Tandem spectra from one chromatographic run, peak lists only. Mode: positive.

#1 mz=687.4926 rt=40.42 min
154.969 <39%>
194.987 <7%>
210.993 <26%>
239.203 <10%>
295.245 <12%>
375.262 <99%>
376.295 <10%>
393.257 <100%>
394.254 <9%>
430.145 <4%>
431.244 <15%>
432.123 <12%>
449.313 <37%>
450.311 <4%>
551.571 <89%>
552.564 <10%>
589.638 <4%>
669.583 <5%>

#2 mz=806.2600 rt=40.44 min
183.987 <36%>
341.287 <30%>
371.212 <10%>
385.368 <31%>
388.314 <10%>
445.264 <10%>
505.133 <13%>
603.648 <13%>
620.596 <23%>
621.601 <83%>
664.591 <13%>
665.555 <38%>
701.621 <18%>
719.498 <29%>
743.436 <16%>
746.620 <13%>
787.626 <53%>
788.597 <100%>

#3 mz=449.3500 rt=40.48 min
85.073 <20%>
99.057 <14%>
141.033 <55%>
142.073 <47%>
143.059 <13%>
148.969 <6%>
150.007 <5%>
150.979 <3%>
289.231 <41%>
290.157 <100%>
291.119 <96%>
307.322 <5%>
308.180 <20%>
309.180 <15%>
313.299 <2%>
389.270 <2%>
430.718 <2%>
431.331 <10%>

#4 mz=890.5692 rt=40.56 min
286.954 <17%>
339.365 <9%>
585.545 <45%>
631.622 <13%>
634.415 <12%>
651.507 <13%>
705.674 <100%>
745.633 <9%>
792.787 <11%>
802.875 <13%>
803.654 <24%>
805.627 <28%>
830.781 <10%>
832.570 <22%>
844.586 <10%>
845.708 <18%>
854.535 <12%>
872.623 <55%>

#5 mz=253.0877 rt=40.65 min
97.090 <3%>
141.111 <4%>
151.157 <4%>
169.096 <8%>
175.039 <9%>
179.230 <8%>
189.206 <4%>
193.176 <13%>
193.938 <4%>
195.040 <93%>
195.790 <8%>
197.141 <14%>
207.196 <10%>
211.024 <91%>
211.801 <5%>
217.226 <19%>
225.188 <6%>
235.170 <100%>

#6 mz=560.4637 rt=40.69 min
122.966 <5%>
323.127 <5%>
351.356 <9%>
387.169 <5%>
420.061 <17%>
425.284 <5%>
461.316 <100%>
462.278 <14%>
472.411 <6%>
497.432 <13%>
498.530 <14%>
500.424 <19%>
502.358 <14%>
514.742 <7%>
515.508 <21%>
524.303 <6%>
542.383 <47%>
543.386 <41%>

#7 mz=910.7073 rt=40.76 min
283.079 <52%>
526.396 <19%>
628.710 <35%>
648.691 <28%>
649.648 <52%>
650.562 <100%>
651.587 <47%>
666.653 <17%>
725.770 <43%>
791.618 <18%>
823.640 <44%>
826.642 <26%>
850.026 <21%>
850.633 <25%>
851.682 <36%>
853.596 <25%>
892.691 <78%>
893.709 <22%>

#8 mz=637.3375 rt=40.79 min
99.026 <35%>
147.116 <31%>
189.163 <5%>
197.002 <8%>
225.066 <5%>
255.023 <5%>
255.077 <7%>
260.974 <12%>
281.129 <12%>
311.139 <18%>
337.191 <7%>
367.202 <18%>
369.163 <7%>
375.110 <6%>
385.212 <5%>
393.064 <13%>
431.172 <40%>
449.129 <100%>

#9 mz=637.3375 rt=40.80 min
281.146 <2%>
311.134 <3%>
313.125 <1%>
337.171 <2%>
353.220 <2%>
367.251 <6%>
369.197 <3%>
375.136 <13%>
385.199 <2%>
393.112 <2%>
431.201 <35%>
432.169 <3%>
449.178 <19%>
450.184 <4%>
525.339 <3%>
581.308 <12%>
619.547 <2%>
637.333 <100%>

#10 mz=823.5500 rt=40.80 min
95.085 <3%>
104.106 <11%>
125.000 <5%>
146.982 <3%>
184.072 <87%>
185.076 <8%>
206.054 <4%>
213.162 <3%>
222.013 <20%>
288.980 <3%>
293.225 <4%>
305.979 <100%>
311.236 <8%>
341.303 <22%>
385.271 <10%>
538.453 <4%>
640.491 <4%>
646.455 <7%>

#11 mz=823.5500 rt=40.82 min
184.106 <25%>
305.957 <39%>
306.906 <6%>
311.288 <8%>
341.384 <22%>
385.260 <37%>
628.841 <11%>
637.770 <7%>
638.598 <33%>
651.615 <10%>
728.542 <7%>
736.757 <9%>
763.723 <9%>
764.679 <19%>
765.657 <9%>
787.712 <24%>
805.532 <100%>
806.606 <23%>

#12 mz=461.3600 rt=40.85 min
85.103 <35%>
97.123 <4%>
99.130 <47%>
113.137 <2%>
141.049 <94%>
149.016 <11%>
155.034 <53%>
166.958 <11%>
287.948 <3%>
289.105 <100%>
302.020 <4%>
303.117 <77%>
307.138 <82%>
321.191 <80%>
443.372 <4%>

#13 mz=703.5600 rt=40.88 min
183.979 <100%>
184.974 <31%>
186.008 <12%>
685.642 <18%>
703.563 <2%>

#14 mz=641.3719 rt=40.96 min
96.106 <20%>
98.057 <24%>
124.937 <52%>
142.948 <19%>
144.946 <27%>
146.981 <100%>
195.035 <52%>
247.197 <18%>
373.223 <19%>
382.812 <23%>
386.038 <19%>
386.975 <20%>
411.101 <18%>
447.332 <38%>
471.442 <18%>
475.078 <22%>
517.420 <41%>

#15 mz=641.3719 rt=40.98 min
194.946 <100%>
283.225 <4%>
353.365 <4%>
354.410 <6%>
369.279 <4%>
455.251 <4%>
456.381 <7%>
505.470 <4%>
517.462 <21%>
554.452 <6%>
578.485 <8%>
581.585 <6%>
582.553 <4%>
583.462 <5%>
595.719 <5%>
622.578 <6%>
623.437 <19%>
624.512 <11%>

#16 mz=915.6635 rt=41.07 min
104.846 <5%>
141.135 <5%>
286.989 <100%>
320.219 <5%>
370.103 <6%>
440.997 <5%>
458.115 <5%>
469.327 <17%>
492.492 <4%>
527.030 <5%>
542.004 <5%>
601.339 <6%>
628.019 <5%>
753.488 <7%>
800.324 <4%>
804.620 <5%>
821.692 <5%>
861.510 <5%>

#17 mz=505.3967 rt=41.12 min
249.128 <6%>
281.116 <11%>
305.242 <6%>
311.310 <12%>
364.242 <6%>
365.448 <8%>
367.230 <6%>
389.209 <7%>
417.173 <10%>
423.656 <12%>
429.296 <6%>
442.493 <13%>
445.381 <29%>
459.484 <7%>
460.341 <100%>
461.240 <10%>
487.474 <68%>
488.343 <16%>

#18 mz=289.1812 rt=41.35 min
106.034 <39%>
123.008 <16%>
129.113 <71%>
191.116 <16%>
215.074 <14%>
217.130 <17%>
227.151 <12%>
228.172 <14%>
229.045 <32%>
231.037 <20%>
235.027 <21%>
243.156 <23%>
244.141 <15%>
247.192 <39%>
253.131 <11%>
261.238 <13%>
271.167 <100%>
272.098 <31%>

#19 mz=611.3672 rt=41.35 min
356.069 <2%>
443.175 <15%>
499.237 <100%>
555.300 <19%>

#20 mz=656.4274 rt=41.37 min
118.049 <5%>
443.175 <5%>
499.237 <100%>
555.299 <60%>
611.361 <13%>

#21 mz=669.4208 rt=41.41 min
195.067 <9%>
369.347 <12%>
484.410 <31%>
564.196 <34%>
571.519 <47%>
574.836 <8%>
575.535 <10%>
587.565 <16%>
588.424 <12%>
606.666 <14%>
609.415 <13%>
611.496 <55%>
613.383 <100%>
623.455 <11%>
624.490 <56%>
625.505 <9%>
651.395 <56%>
652.249 <11%>

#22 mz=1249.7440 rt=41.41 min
388.120 <16%>
722.552 <3%>
730.235 <3%>
884.603 <100%>
885.603 <4%>
1046.655 <12%>
1087.680 <3%>
1249.733 <77%>

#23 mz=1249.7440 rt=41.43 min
884.686 <100%>
885.682 <32%>
1046.722 <27%>
1047.763 <8%>

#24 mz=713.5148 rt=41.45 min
154.901 <26%>
210.937 <22%>
247.186 <10%>
265.191 <30%>
285.207 <8%>
303.225 <19%>
321.274 <6%>
375.173 <49%>
393.232 <44%>
401.293 <14%>
419.290 <10%>
449.306 <24%>
457.295 <11%>
475.377 <12%>
572.522 <10%>
577.527 <100%>
613.451 <6%>
614.535 <10%>

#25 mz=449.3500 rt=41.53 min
99.059 <17%>
100.134 <8%>
141.068 <59%>
142.063 <47%>
143.122 <12%>
148.901 <8%>
149.960 <7%>
288.999 <37%>
290.057 <100%>
291.071 <97%>
307.224 <6%>
308.156 <18%>
309.106 <24%>
313.212 <4%>
389.202 <5%>
393.149 <5%>
404.236 <7%>
431.312 <24%>

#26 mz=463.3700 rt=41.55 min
85.096 <28%>
141.078 <41%>
142.099 <29%>
155.047 <30%>
156.114 <19%>
289.183 <22%>
290.163 <51%>
291.167 <55%>
303.191 <15%>
304.235 <29%>
305.161 <37%>
308.177 <22%>
309.251 <21%>
322.212 <17%>
323.268 <22%>
351.205 <26%>
445.426 <100%>
446.188 <68%>

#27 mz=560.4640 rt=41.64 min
219.266 <3%>
237.129 <3%>
253.075 <3%>
343.231 <3%>
366.326 <3%>
385.381 <3%>
461.351 <100%>
462.306 <5%>
479.447 <4%>
497.335 <10%>
500.390 <6%>
501.329 <4%>
502.271 <3%>
515.261 <11%>
516.508 <4%>
524.425 <3%>
542.499 <19%>
543.400 <3%>

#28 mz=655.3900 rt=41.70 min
195.043 <100%>
309.204 <30%>
313.294 <15%>
341.007 <20%>
353.413 <20%>
371.274 <47%>
464.163 <20%>
470.502 <16%>
475.937 <15%>
525.379 <15%>
567.426 <17%>
579.651 <28%>
581.441 <26%>
595.615 <39%>
597.443 <33%>
601.761 <17%>
637.628 <83%>
638.580 <51%>

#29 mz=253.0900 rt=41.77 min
111.085 <5%>
123.067 <5%>
137.076 <6%>
141.142 <7%>
151.158 <5%>
165.075 <5%>
169.116 <9%>
175.048 <6%>
179.137 <4%>
193.130 <30%>
195.018 <70%>
197.226 <14%>
207.215 <13%>
208.188 <5%>
210.186 <4%>
211.000 <96%>
217.264 <24%>
235.260 <100%>

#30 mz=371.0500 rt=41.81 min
110.986 <3%>
128.953 <12%>
147.000 <9%>
160.989 <3%>
195.008 <21%>
241.115 <12%>
253.055 <4%>
259.101 <38%>
268.975 <3%>
295.055 <9%>
310.901 <12%>
313.047 <2%>
325.330 <3%>
326.233 <6%>
329.005 <100%>
353.129 <25%>
354.169 <3%>
355.057 <25%>

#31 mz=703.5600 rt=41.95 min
183.999 <100%>
184.976 <31%>
185.991 <11%>
685.622 <18%>
703.555 <3%>

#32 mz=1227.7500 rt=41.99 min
353.227 <8%>
522.927 <10%>
665.552 <8%>
675.736 <9%>
841.579 <8%>
862.735 <14%>
944.099 <12%>
987.645 <9%>
994.058 <10%>
1006.411 <16%>
1014.846 <24%>
1024.396 <8%>
1088.630 <12%>
1124.166 <17%>
1154.079 <29%>
1166.658 <13%>
1169.745 <10%>
1209.923 <100%>

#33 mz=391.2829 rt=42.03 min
71.102 <11%>
113.081 <33%>
148.998 <100%>
167.006 <20%>
246.985 <2%>
261.003 <23%>
279.151 <95%>
373.343 <6%>

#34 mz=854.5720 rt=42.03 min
95.085 <3%>
120.966 <14%>
124.036 <4%>
124.999 <4%>
184.072 <100%>
207.997 <9%>
222.013 <56%>
487.217 <5%>
655.502 <4%>
753.473 <3%>
767.455 <14%>

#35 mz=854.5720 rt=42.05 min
184.063 <28%>
222.008 <33%>
588.358 <17%>
610.661 <21%>
633.674 <12%>
647.547 <9%>
655.510 <12%>
669.594 <100%>
744.745 <11%>
753.534 <58%>
766.903 <17%>
767.561 <73%>
769.634 <17%>
794.566 <8%>
795.647 <24%>
796.669 <8%>
809.585 <9%>
836.594 <25%>

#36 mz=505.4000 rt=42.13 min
275.104 <8%>
281.152 <20%>
370.908 <13%>
398.244 <8%>
401.363 <9%>
429.276 <13%>
442.398 <11%>
445.473 <34%>
447.298 <29%>
449.471 <14%>
459.445 <37%>
460.390 <93%>
461.371 <12%>
469.495 <11%>
487.453 <100%>
488.494 <14%>
489.518 <8%>
496.772 <16%>

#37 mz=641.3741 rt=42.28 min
195.008 <100%>
329.407 <8%>
456.418 <14%>
483.408 <18%>
517.464 <28%>
543.512 <16%>
564.155 <6%>
565.430 <9%>
577.532 <8%>
578.370 <7%>
581.469 <13%>
582.872 <11%>
595.669 <12%>
596.490 <10%>
606.432 <9%>
622.784 <14%>
623.575 <29%>
624.550 <15%>

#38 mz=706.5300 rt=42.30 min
183.964 <100%>
184.976 <24%>
185.947 <11%>
688.535 <5%>

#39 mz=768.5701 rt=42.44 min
95.085 <5%>
109.101 <4%>
123.116 <2%>
184.072 <4%>
198.973 <17%>
239.236 <9%>
313.272 <16%>
551.501 <100%>

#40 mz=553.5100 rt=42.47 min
123.037 <9%>
124.097 <3%>
125.075 <4%>
137.015 <8%>
138.034 <4%>
139.093 <2%>
151.085 <4%>
152.174 <3%>
165.148 <3%>
166.110 <2%>
221.180 <7%>
222.182 <7%>
239.194 <68%>
240.193 <64%>
241.185 <8%>
313.210 <4%>
553.517 <100%>

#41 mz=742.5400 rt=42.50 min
183.978 <100%>
563.544 <11%>
599.557 <5%>
601.509 <73%>
618.543 <5%>
644.003 <6%>
644.624 <8%>
649.545 <13%>
663.603 <5%>
679.612 <12%>
683.408 <59%>
684.464 <5%>
696.694 <22%>
697.475 <70%>
698.754 <6%>
723.675 <5%>
724.455 <24%>
725.425 <7%>

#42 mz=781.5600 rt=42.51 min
183.964 <100%>
185.077 <11%>
186.134 <2%>
231.057 <5%>
313.344 <2%>
525.244 <2%>
543.208 <4%>
551.505 <7%>
640.546 <2%>
721.519 <4%>
722.563 <3%>
723.579 <3%>
763.466 <18%>

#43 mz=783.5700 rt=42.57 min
102.054 <6%>
184.072 <100%>
185.076 <14%>
195.002 <19%>
214.947 <4%>
589.515 <4%>
709.415 <3%>

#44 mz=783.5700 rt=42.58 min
184.035 <100%>
185.106 <24%>
194.904 <23%>
471.290 <17%>
552.688 <26%>
584.513 <86%>
589.663 <24%>
599.645 <43%>
611.658 <73%>
629.619 <20%>
642.648 <85%>
682.590 <26%>
685.627 <22%>
709.542 <34%>
723.847 <21%>
724.672 <18%>
725.652 <18%>
765.570 <86%>

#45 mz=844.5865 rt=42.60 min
184.043 <5%>
498.339 <7%>
502.786 <6%>
526.370 <7%>
551.525 <100%>
605.611 <13%>
620.389 <22%>
626.566 <20%>
627.575 <32%>
659.690 <85%>
703.639 <7%>
763.542 <15%>
770.638 <6%>
781.585 <9%>
784.552 <28%>
786.745 <7%>
799.464 <7%>
826.607 <42%>

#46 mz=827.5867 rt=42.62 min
324.301 <25%>
361.355 <15%>
441.273 <3%>
496.400 <7%>
542.260 <27%>
583.565 <100%>
584.573 <3%>
642.689 <3%>
644.583 <3%>
767.646 <10%>
768.563 <19%>
769.637 <3%>
782.533 <28%>
809.615 <14%>

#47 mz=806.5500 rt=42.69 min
184.014 <100%>
184.991 <23%>
186.031 <7%>
195.066 <2%>
422.340 <6%>
589.575 <32%>
621.701 <6%>
665.562 <4%>
743.498 <2%>
787.697 <3%>
788.655 <10%>

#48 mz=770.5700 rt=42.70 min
313.376 <4%>
421.269 <2%>
551.582 <11%>
552.580 <19%>
553.564 <58%>
599.543 <100%>

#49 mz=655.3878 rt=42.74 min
177.083 <8%>
194.985 <53%>
265.304 <16%>
342.362 <9%>
371.387 <21%>
470.483 <10%>
483.160 <13%>
563.567 <10%>
574.664 <11%>
579.557 <9%>
581.544 <21%>
592.497 <100%>
597.460 <16%>
599.426 <18%>
611.541 <16%>
636.653 <20%>
637.606 <49%>
638.508 <21%>

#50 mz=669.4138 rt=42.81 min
194.997 <26%>
474.362 <13%>
484.452 <57%>
544.645 <28%>
560.514 <12%>
564.242 <28%>
570.685 <17%>
571.549 <21%>
592.464 <16%>
605.619 <31%>
606.557 <28%>
611.380 <100%>
613.455 <17%>
623.779 <12%>
624.584 <75%>
650.633 <44%>
651.466 <38%>
661.442 <12%>

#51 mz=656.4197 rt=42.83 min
443.175 <2%>
444.178 <5%>
499.237 <32%>
500.240 <100%>
555.300 <13%>
556.302 <74%>
612.365 <18%>

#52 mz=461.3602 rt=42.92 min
99.090 <30%>
113.072 <8%>
141.087 <65%>
149.025 <9%>
155.107 <59%>
289.101 <100%>
301.967 <4%>
303.140 <94%>
307.200 <32%>
321.225 <25%>

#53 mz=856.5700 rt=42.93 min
183.981 <100%>
184.978 <23%>
185.987 <7%>
570.410 <2%>
671.519 <44%>
769.588 <5%>
838.675 <4%>

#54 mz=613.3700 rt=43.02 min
444.178 <7%>
445.181 <11%>
499.237 <5%>
500.241 <50%>
501.244 <100%>
556.303 <5%>
557.306 <24%>
613.371 <2%>

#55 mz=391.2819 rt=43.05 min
113.058 <36%>
148.988 <100%>
166.960 <21%>
260.997 <21%>
279.104 <98%>
279.746 <6%>
328.202 <2%>
373.336 <9%>

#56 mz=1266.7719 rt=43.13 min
667.692 <48%>
695.685 <54%>
697.777 <36%>
714.383 <19%>
848.872 <25%>
944.408 <32%>
954.907 <28%>
1120.733 <45%>
1144.016 <15%>
1154.111 <29%>
1194.853 <100%>
1249.020 <94%>

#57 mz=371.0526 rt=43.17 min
111.071 <2%>
128.951 <10%>
147.025 <8%>
194.943 <25%>
203.008 <3%>
241.055 <10%>
259.095 <35%>
268.807 <5%>
294.933 <12%>
310.971 <10%>
312.938 <2%>
325.126 <4%>
326.242 <3%>
328.992 <100%>
352.314 <5%>
353.132 <23%>
354.952 <20%>

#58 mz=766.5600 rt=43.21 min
183.963 <40%>
198.908 <100%>
341.308 <7%>
403.381 <8%>
437.240 <9%>
511.261 <31%>
549.614 <12%>
594.571 <9%>
611.425 <10%>
613.544 <16%>
623.450 <7%>
625.601 <65%>
643.600 <9%>
685.605 <6%>
703.576 <7%>
707.556 <18%>
748.495 <27%>
749.528 <24%>

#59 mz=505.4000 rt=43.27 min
169.126 <10%>
195.069 <8%>
213.083 <8%>
221.094 <9%>
281.192 <12%>
282.989 <8%>
341.248 <7%>
388.123 <8%>
417.218 <20%>
442.296 <12%>
445.312 <9%>
447.379 <10%>
459.538 <17%>
460.354 <72%>
463.252 <12%>
487.487 <100%>
488.388 <15%>
497.452 <17%>

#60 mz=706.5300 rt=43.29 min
184.041 <100%>
185.034 <27%>
186.029 <11%>

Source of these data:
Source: Mus musculus
Acquired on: LTQ Orbitrap Velos
Run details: material: lung; method: lipidomics LC-MS/MS positive mode, LTQ Orbitrap Velos; time: 4 days
Project: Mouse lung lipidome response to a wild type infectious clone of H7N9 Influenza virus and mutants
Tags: omics, lipidomics, H7N9
